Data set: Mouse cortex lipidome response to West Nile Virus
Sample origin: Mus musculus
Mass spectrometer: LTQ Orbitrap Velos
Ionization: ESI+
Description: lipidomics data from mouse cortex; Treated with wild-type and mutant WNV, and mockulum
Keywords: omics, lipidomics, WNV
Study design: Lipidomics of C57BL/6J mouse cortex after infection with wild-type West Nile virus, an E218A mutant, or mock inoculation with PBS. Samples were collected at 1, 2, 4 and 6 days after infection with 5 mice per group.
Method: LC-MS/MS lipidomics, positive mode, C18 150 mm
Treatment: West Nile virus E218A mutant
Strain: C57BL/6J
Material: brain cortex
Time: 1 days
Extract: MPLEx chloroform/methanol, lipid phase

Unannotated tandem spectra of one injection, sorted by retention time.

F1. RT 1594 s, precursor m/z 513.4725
peak_mz               relative abundance
230.094               100
233.137               3
317.280               3
342.359               4
425.139               3
427.988               6
429.176               5
450.388               8
453.371               3
457.394               4
467.478               4
468.302               8
495.386               27
496.437               11

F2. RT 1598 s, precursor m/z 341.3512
peak_mz               relative abundance
95.107                32
109.018               17
203.034               22
249.314               32
253.226               54
267.285               52
269.130               100
271.046               17
280.236               19
281.070               20
285.261               67
299.200               26
323.183               40
325.823               23

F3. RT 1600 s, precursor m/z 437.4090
peak_mz               relative abundance
137.017               2
154.036               64
155.922               1
171.041               100
304.213               2
322.928               4
324.977               6
377.206               6
391.318               2
392.345               3
401.419               1
419.442               14
420.421               33

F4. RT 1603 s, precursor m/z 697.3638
peak_mz               relative abundance
311.227               100
312.292               18
355.237               2
386.310               2
556.470               2
578.241               2
599.516               13
637.359               7
638.378               2
653.559               2
654.555               3
678.696               8
679.560               4
680.443               2

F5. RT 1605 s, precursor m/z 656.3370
peak_mz               relative abundance
171.139               25
181.177               28
257.129               24
298.205               39
341.395               29
356.185               65
497.458               28
534.457               45
553.482               37
597.194               24
614.142               40
634.042               56
638.405               100
639.438               39

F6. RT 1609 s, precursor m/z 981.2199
peak_mz               relative abundance
676.202               25
715.600               24
716.542               100
717.628               53
893.405               23
895.644               39
896.518               18
921.424               23
922.421               21
944.758               35
945.715               13
948.348               24
962.615               68
963.873               20

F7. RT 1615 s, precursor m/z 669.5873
peak_mz               relative abundance
109.100               5
133.086               9
155.106               11
227.200               86
228.204               6
283.263               99
284.266               38
311.294               100
312.297               51
313.297               9
413.833               4
602.655               4
657.064               4
659.338               4

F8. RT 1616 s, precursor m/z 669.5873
peak_mz               relative abundance
278.922               17
283.221               29
311.248               57
312.296               35
319.244               15
387.845               26
507.434               16
586.296               11
608.313               29
611.173               33
613.340               26
626.492               25
651.371               100
652.219               29

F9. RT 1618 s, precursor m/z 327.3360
peak_mz               relative abundance
175.040               9
183.158               11
221.140               9
237.091               5
250.966               100
263.295               19
271.305               18
281.220               44
282.201               17
291.144               13
292.073               11
295.216               6
309.274               41
310.240               13

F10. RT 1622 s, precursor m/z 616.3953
peak_mz               relative abundance
225.067               10
321.158               6
342.372               3
392.310               55
444.197               5
481.051               11
493.313               3
531.145               5
557.652               4
562.908               8
598.444               23
599.487               5
607.498               100
612.357               3

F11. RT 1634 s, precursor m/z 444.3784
peak_mz               relative abundance
199.006               9
217.014               9
299.133               11
301.272               15
311.169               9
317.128               21
341.169               17
344.245               13
381.195               33
399.301               54
409.325               15
426.275               100
427.246               19
428.227               9

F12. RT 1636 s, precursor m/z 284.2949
peak_mz               relative abundance
123.113               2
143.155               2
150.125               4
151.195               2
152.194               2
165.155               3
199.248               2
213.185               3
227.276               2
247.194               6
248.201               29
249.206               50
266.206               54
267.208               100

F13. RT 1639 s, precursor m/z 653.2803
peak_mz               relative abundance
99.026                2
329.097               11
385.159               4
409.063               7
485.094               2
541.157               37
597.220               100
653.282               71

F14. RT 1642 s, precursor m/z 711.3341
peak_mz               relative abundance
280.087               17
297.157               22
311.235               100
397.191               18
568.368               13
569.463               14
628.464               14
629.351               20
653.406               26
667.163               19
668.054               13
669.017               24
675.901               14
692.748               75

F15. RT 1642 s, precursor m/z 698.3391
peak_mz               relative abundance
311.293               6
312.298               9
313.301               4
329.096               8
330.099               5
386.164               3
409.062               4
541.158               15
542.160               37
597.219               19
598.222               100
638.381               7
653.277               5
654.284               79

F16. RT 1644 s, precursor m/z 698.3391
peak_mz               relative abundance
311.316               14
312.334               16
313.238               18
527.411               8
558.511               13
578.526               8
600.576               17
614.106               11
653.522               16
654.353               100
656.474               10
680.776               37
681.497               39
692.875               11

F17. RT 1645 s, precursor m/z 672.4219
peak_mz               relative abundance
284.262               2
312.202               2
341.272               5
342.399               3
396.335               2
487.146               2
508.073               1
531.509               100
532.948               2
584.697               3
609.710               2
629.518               2
654.573               5
655.332               6

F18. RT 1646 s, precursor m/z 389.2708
peak_mz               relative abundance
123.134               1
151.087               1
170.039               6
184.118               3
186.975               1
205.984               30
222.948               1
306.101               53
333.163               2
337.263               1
371.414               6
372.198               100
372.956               3

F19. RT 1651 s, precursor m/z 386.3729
peak_mz               relative abundance
202.809               100
212.025               88
289.869               94
299.969               100

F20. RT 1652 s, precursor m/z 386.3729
peak_mz               relative abundance
207.977               24
219.961               40
241.076               20
273.285               18
300.999               18
304.087               30
308.127               20
326.177               67
327.103               37
327.950               22
330.267               34
357.941               32
368.398               100
369.267               75

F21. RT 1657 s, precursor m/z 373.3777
peak_mz               relative abundance
98.950                10
111.044               13
128.954               9
140.116               8
169.086               9
187.096               25
203.248               9
234.212               8
235.920               9
282.316               8
350.786               8
357.136               100
366.453               8
371.269               13

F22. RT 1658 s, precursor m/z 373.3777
peak_mz               relative abundance
169.831               15
187.108               65
217.252               26
224.859               25
227.153               100
229.077               16
240.264               19
275.038               15
284.175               17
285.088               22
328.330               84
330.994               62
355.390               47
356.989               61

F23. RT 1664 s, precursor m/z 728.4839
peak_mz               relative abundance
184.005               100
225.121               17
264.023               7
364.297               7
365.205               10
445.101               9
462.020               7
463.072               15
605.420               50
630.558               8
684.421               13
685.430               73
710.302               23
711.292               11

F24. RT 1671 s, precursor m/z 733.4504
peak_mz               relative abundance
183.956               60
463.721               52
477.293               33
491.262               43
521.629               38
564.197               34
613.194               38
635.383               32
673.722               54
689.143               90
712.178               36
714.705               100
715.661               75
716.607               76

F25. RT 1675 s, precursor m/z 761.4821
peak_mz               relative abundance
135.080               10
149.096               4
151.075               31
163.148               3
165.091               3
179.143               2
184.073               36
185.077               5
189.127               3
191.143               100
207.138               30
285.147               2
452.218               4
508.278               2

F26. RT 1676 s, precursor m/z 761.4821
peak_mz               relative abundance
183.958               3
207.035               8
219.027               3
410.107               7
508.259               2
548.188               8
604.332               4
620.535               1
642.297               5
660.312               8
698.386               73
716.381               100
717.059               4
743.512               4

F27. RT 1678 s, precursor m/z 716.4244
peak_mz               relative abundance
150.995               6
179.109               5
191.001               6
207.130               61
285.175               4
410.110               100
508.353               6
510.279               5
547.308               10
548.238               50
604.235               25
660.410               46
697.545               3
698.536               4

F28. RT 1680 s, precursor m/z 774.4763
peak_mz               relative abundance
184.022               25
496.215               6
517.550               8
518.323               8
526.302               5
534.162               5
575.047               5
633.578               5
674.485               32
685.502               6
715.432               9
729.579               5
731.613               18
756.615               100

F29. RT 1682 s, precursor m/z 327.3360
peak_mz               relative abundance
174.971               9
179.070               4
215.102               6
239.133               6
250.911               100
252.213               4
253.311               6
263.270               5
271.119               7
281.286               18
282.259               7
299.296               5
309.275               26
310.287               5

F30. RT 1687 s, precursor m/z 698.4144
peak_mz               relative abundance
311.298               62
312.304               58
452.233               34
508.344               50
586.231               5
592.822               5
600.581               6
613.038               6
642.419               100
653.399               26
655.484               12
680.529               10
681.540               10
689.388               5

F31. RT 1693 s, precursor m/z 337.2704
peak_mz               relative abundance
95.085                100
109.101               84
121.101               59
123.117               40
128.953               39
165.194               30
264.242               54
319.207               39
319.310               40

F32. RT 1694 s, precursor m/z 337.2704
peak_mz               relative abundance
231.168               13
239.118               8
263.269               12
264.331               9
277.266               19
279.114               15
280.296               8
281.309               19
295.201               7
301.186               13
307.381               13
309.364               6
319.260               100
320.224               25

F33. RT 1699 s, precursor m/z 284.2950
peak_mz               relative abundance
150.082               3
151.136               2
157.021               3
164.111               3
165.171               3
199.162               3
200.158               3
214.164               3
227.252               2
247.192               6
248.242               27
249.216               53
266.222               42
267.216               100

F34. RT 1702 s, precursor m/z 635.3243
peak_mz               relative abundance
159.081               5
163.111               55
215.143               14
219.174               95
223.051               13
241.195               13
271.205               41
279.114               34
335.176               18
361.096               29
467.137               63
523.201               100
579.264               44
635.328               10

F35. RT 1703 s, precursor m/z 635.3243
peak_mz               relative abundance
219.175               20
241.191               13
271.210               7
341.323               9
411.916               6
429.326               6
467.287               14
489.566               6
523.305               7
547.661               6
579.227               100
591.022               6
616.692               7
617.534               14

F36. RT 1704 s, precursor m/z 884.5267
peak_mz               relative abundance
508.296               4
624.646               6
681.630               6
699.487               50
717.333               5
743.613               7
779.562               4
797.458               56
825.609               10
841.482               7
848.531               25
852.661               4
866.468               100
867.254               13

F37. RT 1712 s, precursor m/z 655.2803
peak_mz               relative abundance
201.157               19
283.254               100
325.307               18
369.300               23
378.018               25
447.316               28
525.670               30
557.454               23
596.963               19
597.649               19
599.295               96
609.520               29
635.309               16
637.621               71

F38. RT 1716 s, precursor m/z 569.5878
peak_mz               relative abundance
110.977               3
156.810               4
196.026               3
228.224               3
283.213               4
284.295               56
285.298               100
286.301               52
307.955               3
429.833               4
475.031               4
498.270               4

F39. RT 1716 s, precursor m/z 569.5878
peak_mz               relative abundance
284.293               52
285.289               100
286.260               58

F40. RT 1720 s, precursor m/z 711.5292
peak_mz               relative abundance
307.029               26
311.250               44
341.333               34
369.279               29
373.456               42
425.719               33
428.360               55
483.466               56
493.292               32
559.924               32
652.713               68
692.626               86
693.472               100
694.341               35

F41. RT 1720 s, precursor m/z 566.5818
peak_mz               relative abundance
297.234               1
342.364               2
356.289               1
397.244               2
425.467               2
446.298               1
449.357               1
482.077               2
496.458               1
530.467               3
531.656               6
548.637               4
549.480               1
566.580               100

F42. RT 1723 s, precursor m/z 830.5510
peak_mz               relative abundance
184.004               16
362.221               5
478.381               1
496.335               10
518.286               1
592.353               2
629.564               2
634.423               3
650.490               2
689.603               1
771.586               2
794.654               12
812.571               100
813.227               3

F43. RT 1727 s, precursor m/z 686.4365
peak_mz               relative abundance
403.331               11
405.366               8
429.297               6
545.455               100
546.490               49
547.529               7
601.115               14
626.562               13
628.427               8
641.843               8
649.233               8
668.436               15
669.520               31
679.241               6

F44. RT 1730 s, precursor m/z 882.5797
peak_mz               relative abundance
183.934               12
622.560               2
679.583               3
681.585               2
697.599               20
738.462               3
741.518               2
766.583               7
795.527               3
823.428               4
839.620               2
846.531               41
864.522               100
865.315               3

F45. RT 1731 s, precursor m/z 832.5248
peak_mz               relative abundance
104.107               2
125.000               2
155.010               2
184.073               100
185.077               15
186.077               6
297.184               2
310.310               4
315.195               4
333.206               2
341.304               30
395.315               4
655.491               2
673.501               1

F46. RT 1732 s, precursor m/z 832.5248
peak_mz               relative abundance
184.080               8
341.185               6
464.170               4
562.430               4
647.536               3
734.636               7
745.695               7
747.170               4
789.288               3
796.604               9
800.235               3
813.543               7
814.523               100
815.200               7

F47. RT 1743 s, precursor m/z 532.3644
peak_mz               relative abundance
90.080                5
105.978               4
128.954               9
175.977               4
195.007               4
324.012               5
337.905               4
347.820               5
375.171               100
431.234               80
471.286               14
487.296               25
489.295               97
518.496               5

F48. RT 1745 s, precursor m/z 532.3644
peak_mz               relative abundance
251.101               1
264.118               2
423.371               3
429.419               2
431.258               29
446.876               2
469.434               5
471.280               29
472.247               2
474.480               3
487.243               100
489.311               22
514.389               22
515.324               9

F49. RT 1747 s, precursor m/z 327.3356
peak_mz               relative abundance
113.025               5
127.088               4
130.973               4
174.980               10
177.107               3
221.163               4
227.219               3
239.126               6
250.915               100
253.235               3
267.181               10
281.327               30
299.199               4
309.183               19

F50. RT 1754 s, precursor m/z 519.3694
peak_mz               relative abundance
306.125               2
362.187               73
418.250               100
474.313               42

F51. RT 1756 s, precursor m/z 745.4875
peak_mz               relative abundance
191.054               44
410.257               21
463.230               15
532.120               47
554.300               50
555.297               74
588.271               33
643.779               16
644.457               100
647.580               17
699.791               16
700.524               86
726.923               22
727.655               25

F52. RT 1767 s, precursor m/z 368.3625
peak_mz               relative abundance
95.086                4
97.101                4
106.086               27
109.102               6
128.953               9
165.054               3
196.843               4
206.940               4
309.276               8
327.078               100
336.289               26

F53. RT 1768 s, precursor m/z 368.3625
peak_mz               relative abundance
200.024               6
257.072               7
264.934               6
295.173               6
310.175               8
323.255               28
326.183               6
327.077               29
333.274               9
336.268               40
338.320               14
340.387               6
350.245               100
351.234               39

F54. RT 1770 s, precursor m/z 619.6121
peak_mz               relative abundance
110.937               5
126.033               5
128.953               9
167.179               5
176.783               5
184.073               100
205.112               7
211.128               5
216.786               5
251.823               5
275.276               7
281.187               5
335.704               7
608.118               5

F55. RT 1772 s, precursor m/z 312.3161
peak_mz               relative abundance
157.115               2
178.156               2
185.210               2
199.187               2
214.111               2
227.218               2
228.248               2
242.203               2
256.174               3
275.229               6
276.271               5
277.230               50
294.309               8
295.243               100

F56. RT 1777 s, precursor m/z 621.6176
peak_mz               relative abundance
128.953               32
133.086               31
144.133               19
167.153               18
184.072               80
215.754               19
264.782               16
310.306               19
433.154               100
464.331               20
496.346               18
506.145               18
509.186               29
536.645               19

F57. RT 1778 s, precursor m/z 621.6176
peak_mz               relative abundance
310.293               58
311.261               100
312.272               61
447.329               4
509.262               4
536.289               9
540.039               4
563.487               8
565.325               30
579.248               4
603.364               6
604.583               5
609.257               9
612.668               4

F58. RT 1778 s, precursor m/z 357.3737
peak_mz               relative abundance
90.075                6
109.850               6
115.039               100
127.096               6
128.906               6
128.953               12
133.049               9
153.037               6
190.769               6
191.946               6
276.262               6
287.006               24
323.020               7
339.265               8

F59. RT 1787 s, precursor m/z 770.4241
peak_mz               relative abundance
205.937               4
223.057               11
341.365               3
548.339               22
629.425               16
647.465               12
727.383               100
728.361               1
729.085               1
752.460               2
753.409               7

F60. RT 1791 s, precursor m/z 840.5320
peak_mz               relative abundance
310.257               5
341.375               8
655.491               8
663.558               9
681.440               5
699.586               15
742.598               3
753.530               3
761.556               5
782.496               3
797.540               3
804.582               20
822.496               100
823.486               3

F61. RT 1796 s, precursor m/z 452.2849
peak_mz               relative abundance
152.085               4
289.173               4
298.177               4
303.140               6
335.124               4
378.352               5
389.463               6
392.367               13
407.244               100
409.287               4
410.260               7
434.233               45
435.378               47
443.853               5

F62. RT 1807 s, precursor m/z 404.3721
peak_mz               relative abundance
104.992               2
128.953               2
137.018               31
138.021               5
140.106               1
329.242               20
330.246               100
369.314               3
386.344               1
387.267               2
387.326               1
404.377               7

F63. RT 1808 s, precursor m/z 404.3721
peak_mz               relative abundance
105.102               1
136.969               18
255.206               2
299.315               1
306.200               2
321.298               2
329.279               24
330.208               100
341.283               4
348.348               2
359.151               2
359.907               2
386.367               11
387.277               6

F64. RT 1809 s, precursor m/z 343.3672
peak_mz               relative abundance
95.103                16
97.090                16
124.124               16
125.118               14
179.092               17
243.159               17
261.235               14
269.243               36
285.313               15
286.287               19
287.318               100
293.244               53
311.290               74
325.245               23

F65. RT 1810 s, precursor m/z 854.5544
peak_mz               relative abundance
184.002               16
400.245               6
478.246               7
496.344               21
542.296               6
620.379               6
636.463               11
669.670               4
713.484               7
767.477               7
795.467               4
818.494               19
836.540               100
837.424               4

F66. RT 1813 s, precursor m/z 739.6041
peak_mz               relative abundance
382.302               38
433.023               36
457.187               27
462.959               26
520.266               36
554.423               29
598.461               76
641.426               100
671.302               35
681.450               37
695.315               32
696.472               40
721.026               81
722.344               33

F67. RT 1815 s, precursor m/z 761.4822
peak_mz               relative abundance
179.060               1
184.078               4
203.090               6
219.089               100
403.241               1
520.158               2
576.200               4
631.760               2
632.397               7
687.536               4
688.362               16
742.784               2
743.732               8
744.426               20

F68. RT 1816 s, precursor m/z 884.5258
peak_mz               relative abundance
91.054                4
93.070                5
95.086                5
119.086               5
125.000               4
167.979               8
184.073               100
185.077               4
341.304               22
421.195               7
465.235               7
508.276               4
513.234               4
797.505               10

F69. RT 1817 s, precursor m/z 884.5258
peak_mz               relative abundance
508.461               4
526.335               4
552.444               5
600.345               10
624.579               11
650.479               5
681.698               10
699.658               30
779.817               4
797.592               24
825.380               6
841.615               4
848.606               21
866.574               100

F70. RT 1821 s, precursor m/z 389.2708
peak_mz               relative abundance
170.107               10
184.077               3
186.224               3
205.976               22
250.238               3
306.172               52
371.223               3
372.214               100
373.032               2

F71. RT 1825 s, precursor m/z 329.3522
peak_mz               relative abundance
98.984                100
114.984               4
123.117               4
128.953               12
137.057               4
138.079               5
168.056               3
174.991               23
176.988               10
187.112               5
207.195               4
220.255               4
255.122               5
268.262               6

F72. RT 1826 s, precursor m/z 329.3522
peak_mz               relative abundance
176.983               5
237.273               5
245.015               4
246.946               5
251.009               55
252.863               100
255.254               6
265.208               4
268.235               6
269.027               7
283.017               7
284.209               9
311.198               25
312.099               12

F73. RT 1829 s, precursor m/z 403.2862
peak_mz               relative abundance
136.892               3
170.059               10
198.199               4
200.230               3
204.053               1
206.067               22
264.297               4
320.185               43
329.204               17
358.303               1
366.342               4
367.419               1
384.411               6
386.283               100

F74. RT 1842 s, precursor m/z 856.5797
peak_mz               relative abundance
183.972               19
341.424               4
506.437               3
660.544               3
672.578               2
700.490               3
715.543               8
733.469               3
769.452               16
795.378               4
813.594               7
820.493               23
838.564               100
839.492               3

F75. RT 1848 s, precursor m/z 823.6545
peak_mz               relative abundance
183.974               61
390.179               14
423.329               100
549.481               13
550.660               14
551.572               16
552.496               40
578.551               21
682.517               35
763.536               17
780.334               25
789.899               16
791.476               15
805.527               99

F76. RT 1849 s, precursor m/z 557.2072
peak_mz               relative abundance
183.064               13
339.934               11
493.470               5
494.511               3
499.257               1
511.425               1
538.554               4
540.104               100
548.076               1

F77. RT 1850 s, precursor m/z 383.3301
peak_mz               relative abundance
149.100               6
161.018               6
203.185               10
207.213               5
213.136               5
237.216               6
245.197               7
253.202               8
272.960               5
295.350               10
311.321               12
325.297               8
338.205               5
365.433               100

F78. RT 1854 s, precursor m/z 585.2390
peak_mz               relative abundance
339.228               6
341.316               7
391.182               8
521.462               100
522.369               52
525.175               13
539.445               29
540.471               17
551.721               7
558.818               6
566.229               10
567.348               49
568.392               18
576.667               55

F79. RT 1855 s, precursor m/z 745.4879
peak_mz               relative abundance
184.115               15
219.044               100
265.221               21
324.206               14
465.281               15
489.236               21
647.419               25
660.389               16
687.275               16
689.391               74
713.152               16
715.377               42
727.598               97
728.422               66

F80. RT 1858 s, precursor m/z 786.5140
peak_mz               relative abundance
184.030               11
433.514               19
562.428               28
563.311               10
564.588               10
601.607               9
645.522               52
662.671               13
663.501               14
727.637               8
730.539               16
743.552               100
768.600               30
769.527               12

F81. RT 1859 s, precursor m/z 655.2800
peak_mz               relative abundance
171.036               21
283.235               60
297.226               73
341.353               47
404.954               29
515.539               34
535.242               18
542.991               62
599.201               100
611.160               21
613.492               19
619.819               22
637.204               77
648.378               31

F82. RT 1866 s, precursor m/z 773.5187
peak_mz               relative abundance
184.060               3
225.085               8
341.419               3
545.359               3
548.459               7
549.382               12
632.488               16
650.468               12
675.754               4
729.368               7
730.376               100
731.471               3
755.566               11
756.572               91

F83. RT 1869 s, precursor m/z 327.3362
peak_mz               relative abundance
95.085                4
98.984                100
123.117               4
127.111               7
135.863               4
164.920               6
174.992               36
215.068               4
233.036               8
250.999               5
265.019               4

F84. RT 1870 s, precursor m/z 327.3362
peak_mz               relative abundance
127.063               4
133.078               4
174.920               5
177.076               3
199.154               3
250.913               100
253.117               9
255.169               3
266.991               7
269.205               4
281.167               29
283.160               4
295.205               5
309.267               20

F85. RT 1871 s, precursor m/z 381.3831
peak_mz               relative abundance
211.019               4
291.350               9
295.863               6
309.241               100
321.199               14
323.262               5
324.321               5
325.320               7
327.332               4
337.204               6
345.267               5
349.109               5
353.226               5
363.302               93

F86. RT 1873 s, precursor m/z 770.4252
peak_mz               relative abundance
170.127               1
205.985               5
223.037               12
341.350               4
548.297               18
629.417               15
647.451               10
727.362               100
728.394               4
752.396               3
753.381               5

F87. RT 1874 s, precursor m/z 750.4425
peak_mz               relative abundance
152.006               5
184.073               13
185.077               2
185.094               2
219.174               9
227.198               1
241.156               2
314.111               25
315.115               1
370.173               10
532.277               21
533.276               3
588.339               1
750.444               100

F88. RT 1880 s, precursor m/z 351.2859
peak_mz               relative abundance
178.080               9
179.160               12
191.203               9
277.090               11
287.253               9
289.293               10
306.371               12
307.234               9
309.107               12
315.210               16
323.121               13
332.686               12
333.332               84
334.308               100

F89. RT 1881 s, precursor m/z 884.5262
peak_mz               relative abundance
421.251               4
552.275               4
600.378               6
699.597               23
796.469               15
797.474               47
798.372               4
825.638               6
840.799               4
848.533               9
865.969               5
866.596               85
867.407               5
884.533               100

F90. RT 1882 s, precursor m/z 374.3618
peak_mz               relative abundance
118.137               44
137.028               15
200.955               27
204.116               13
245.166               51
248.200               32
261.193               37
293.017               97
316.196               23
319.201               90
329.218               77
330.971               59
339.215               44
356.243               100

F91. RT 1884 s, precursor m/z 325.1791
peak_mz               relative abundance
136.994               7
171.121               4
198.151               6
205.164               6
241.289               4
254.229               4
255.317               4
265.068               6
269.145               6
281.103               6
289.283               35
290.331               30
307.241               100
308.274               48
